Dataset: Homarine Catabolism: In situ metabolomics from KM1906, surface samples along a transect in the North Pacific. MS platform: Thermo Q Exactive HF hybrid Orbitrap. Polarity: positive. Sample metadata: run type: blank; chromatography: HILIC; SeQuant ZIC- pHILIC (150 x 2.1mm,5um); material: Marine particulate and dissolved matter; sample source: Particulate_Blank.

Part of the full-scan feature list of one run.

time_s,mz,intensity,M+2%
314,210.134,3.4e4,-
314,127.125,3.3e4,-
316,120.081,1.2e5,-
316,128.131,1.2e5,-
316,504.266,7.0e4,-
316,400.888,4.5e4,-
317,91.095,6.7e4,-
317,229.199,3.3e4,-
318,195.110,5.5e4,-
319,142.086,5.0e4,-
319,165.076,4.9e4,-
320,174.137,1.8e5,-
321,143.084,1.2e5,-
321,117.066,3.6e4,-
322,106.053,3.6e4,-
323,532.011,3.0e4,-
324,196.116,1.6e5,-
324,170.060,5.0e4,-
324,384.359,3.9e4,-
324,136.076,3.5e4,-
324,394.353,2.8e4,-
324,318.300,2.8e4,-
325,62.983,4.4e4,-
326,120.081,7.4e4,-
327,138.088,6.1e4,-
327,288.290,5.2e4,-
327,316.285,4.6e4,-
327,151.097,3.7e4,-
327,125.060,3.6e4,-
328,248.170,9.9e4,-
328,343.154,7.2e4,-
328,154.053,5.1e4,-
328,313.996,4.8e4,-
328,420.332,4.4e4,-
328,475.298,4.2e4,-
329,79.042,2.8e4,-
330,371.327,4.8e4,-
330,286.213,4.5e4,-
330,137.082,4.3e4,-
330,180.045,4.0e4,-
330,117.111,3.2e4,-
330,82.053,2.9e4,-
331,277.199,1.8e5,-
331,97.017,3.3e4,-
332,95.025,1.8e5,-
333,240.142,9.5e4,-
333,166.050,8.4e4,-
333,140.986,6.4e4,-
333,141.509,6.0e4,-
334,118.123,1.7e5,-
334,141.162,9.5e4,-
334,60.058,3.4e4,-
334,95.050,5.3e4,-
334,91.042,4.7e4,-
334,67.042,4.1e4,-
335,112.062,9.7e4,-
335,340.268,8.2e4,-
335,392.288,5.6e4,-
335,146.118,5.5e4,-
336,312.041,1.7e5,-
336,144.081,6.3e4,-
336,590.064,6.0e4,-
336,140.950,5.9e4,-
336,357.099,5.5e4,-
337,166.098,1.4e5,-
337,140.640,1.3e5,-
337,141.510,1.1e5,-
337,211.108,9.8e4,-
337,391.961,7.0e4,-
337,271.275,6.2e4,-
337,111.040,6.1e4,-
337,163.056,5.4e4,-
337,419.316,4.3e4,-
338,96.045,1.1e5,-
338,194.997,5.7e4,-
338,198.113,5.4e4,-
338,123.937,3.3e4,-
339,358.201,1.5e5,-
339,274.274,1.1e5,-
339,73.077,1.0e5,-
339,96.077,8.9e4,-
339,360.181,7.5e4,-
339,182.102,6.1e4,-
339,411.989,4.6e4,-
339,262.144,4.1e4,-
340,119.061,1.2e5,-
340,163.075,1.1e5,-
340,227.212,5.3e4,-
341,399.109,8.8e4,-
341,329.280,7.7e4,-
341,258.207,5.8e4,-
342,227.284,8.9e4,-
342,290.269,7.7e4,-
342,128.954,6.0e4,-
342,89.080,5.7e4,-
342,116.071,4.2e4,-
342,131.118,1.5e5,-
342,388.212,8.2e4,-
342,234.186,4.9e4,-
342,313.176,4.2e4,-
343,81.045,1.6e5,-
343,139.059,8.3e4,-
343,227.282,8.1e4,-
343,134.118,6.0e4,-
344,355.935,1.0e5,-
344,708.512,7.6e4,-
344,67.042,4.3e4,-
345,95.050,6.1e4,-
345,227.176,5.7e4,-
345,420.332,5.1e4,-
345,112.095,5.0e4,-
345,141.198,5.0e4,-
345,273.127,4.9e4,-
345,66.035,4.3e4,-
346,144.087,6.8e4,-
346,199.181,6.0e4,-
346,343.154,5.4e4,-
346,294.206,4.5e4,-
347,392.288,5.9e4,-
347,286.213,5.7e4,-
347,209.013,5.3e4,-
347,680.481,4.7e4,-
347,79.042,3.5e4,-
348,78.035,7.2e4,-
349,313.144,1.4e5,-
349,94.546,8.0e4,-
349,294.952,5.5e4,-
349,140.986,5.1e4,-
349,398.994,5.0e4,-
349,332.186,4.8e4,-
349,103.051,4.1e4,-
349,251.985,4.1e4,-
349,164.136,4.1e4,-
350,80.050,9.4e4,-
350,338.056,5.6e4,-
350,216.095,4.5e4,-
350,149.014,3.0e4,-
351,158.165,4.7e4,-
351,128.954,4.7e4,-
351,189.074,4.7e4,-
351,316.285,4.2e4,-
351,359.205,3.3e4,-
352,336.326,9.5e4,-
352,202.144,4.5e4,-
352,185.173,4.3e4,-
352,396.916,4.1e4,-
352,180.982,2.9e4,-
353,464.374,7.3e4,-
353,271.275,5.4e4,-
353,398.375,5.3e4,-
353,384.403,5.0e4,-
353,228.232,4.6e4,-
353,236.074,3.3e4,-
353,141.139,5.1e4,-
353,371.327,4.1e4,-
353,709.516,3.3e4,-
353,198.113,3.2e4,-
353,123.056,2.9e4,-
354,492.324,9.9e4,-
354,135.102,4.7e4,-
354,300.202,3.7e4,-
354,73.066,3.6e4,-
354,663.454,3.5e4,-
354,227.280,3.4e4,-
354,97.017,3.0e4,-
355,165.062,7.7e4,-
355,95.049,4.7e4,-
355,273.254,4.4e4,-
355,60.058,4.1e4,-
355,520.356,3.6e4,-
355,262.144,3.3e4,-
356,311.020,4.8e4,-
356,147.056,2.9e4,-
357,102.067,7.6e4,-
357,195.027,7.4e4,-
357,194.998,3.9e4,-
357,121.072,3.1e4,-
358,122.097,4.6e4,-
358,95.050,4.3e4,-
358,89.080,4.3e4,-
358,339.088,3.7e4,-
358,284.295,3.6e4,-
359,245.194,3.2e4,-
363,106.053,3.6e4,-
364,195.122,4.5e4,-
364,210.134,3.4e4,-
364,243.207,3.4e4,-
364,325.081,3.0e4,-
364,180.102,2.9e4,-
365,95.050,4.1e4,-
368,165.076,4.0e4,-
368,229.199,3.5e4,-
370,343.296,9.6e4,-
373,94.547,5.0e4,-
375,182.118,3.0e4,-
377,89.060,3.6e4,-
379,96.056,3.0e4,-
380,212.165,4.8e4,-
381,94.546,7.2e4,-
381,98.091,5.6e4,-
